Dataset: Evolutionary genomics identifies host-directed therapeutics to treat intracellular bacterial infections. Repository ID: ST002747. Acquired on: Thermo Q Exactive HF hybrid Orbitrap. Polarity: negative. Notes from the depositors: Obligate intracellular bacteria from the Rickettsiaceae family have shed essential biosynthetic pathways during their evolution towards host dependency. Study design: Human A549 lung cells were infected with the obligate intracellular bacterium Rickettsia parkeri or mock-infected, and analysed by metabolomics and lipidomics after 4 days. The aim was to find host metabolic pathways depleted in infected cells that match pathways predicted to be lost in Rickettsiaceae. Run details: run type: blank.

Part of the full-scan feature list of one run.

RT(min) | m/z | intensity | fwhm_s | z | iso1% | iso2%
6.81 | 335.9120 | 1.7e5 | 5 | 1 | 18 | -
6.81 | 214.8798 | 1.6e5 | 8 | - | - | -
6.81 | 145.9308 | 1.6e5 | 11 | - | - | -
6.81 | 145.9268 | 1.4e5 | 12 | - | - | -
6.81 | 116.9319 | 1.3e5 | 7 | - | - | -
6.81 | 159.9391 | 8.1e4 | 9 | - | - | -
6.81 | 118.9327 | 7.4e4 | 7 | - | - | -
6.81 | 200.8511 | 7.3e4 | 4 | - | - | -
6.81 | 312.8363 | 7.0e4 | 4 | - | - | -
6.81 | 168.8362 | 6.5e4 | 7 | - | - | -
6.81 | 271.9212 | 5.2e4 | 8 | - | - | -
6.81 | 198.8644 | 5.0e4 | 4 | - | - | -
6.82 | 207.9312 | 5.3e4 | 5 | - | - | -
6.82 | 175.9245 | 5.0e4 | 10 | - | - | -
6.83 | 171.9317 | 7.7e4 | 12 | - | - | -
6.83 | 146.9216 | 3.4e5 | 12 | - | - | -
6.83 | 187.9418 | 2.8e5 | 5 | - | - | -
6.83 | 132.9001 | 2.5e5 | 7 | - | - | -
6.83 | 146.9275 | 1.4e5 | 15 | - | - | -
6.83 | 255.9268 | 1.3e5 | 5 | - | - | -
6.83 | 292.0755 | 9.5e4 | 3 | - | - | -
6.83 | 282.0464 | 6.4e4 | 3 | - | - | -
6.83 | 334.8919 | 6.0e4 | 4 | - | - | -
6.83 | 192.9113 | 5.4e4 | 18 | - | - | -
6.83 | 130.9365 | 4.8e4 | 17 | - | - | -
6.84 | 135.8947 | 5.5e5 | 7 | 1 | 5 | 30
6.84 | 102.9320 | 4.3e5 | 14 | - | - | -
6.84 | 318.0522 | 3.3e5 | 4 | 1 | 14 | 33
6.84 | 177.9030 | 3.2e5 | 8 | - | - | -
6.84 | 91.0193 | 2.7e5 | 3 | - | - | -
6.84 | 160.9355 | 2.3e5 | 8 | - | - | -
6.84 | 273.8913 | 1.8e5 | 6 | - | - | -
6.84 | 195.9058 | 1.8e5 | 6 | - | - | -
6.84 | 174.9261 | 1.7e5 | 18 | - | - | -
6.84 | 97.9314 | 1.7e5 | 8 | - | - | -
6.84 | 229.9372 | 1.2e5 | 4 | - | - | -
6.84 | 133.9236 | 1.1e5 | 9 | - | - | -
6.84 | 216.8768 | 6.9e4 | 7 | - | - | -
6.84 | 291.0212 | 5.1e4 | 3 | - | - | -
6.85 | 128.9285 | 1.2e5 | 8 | - | - | -
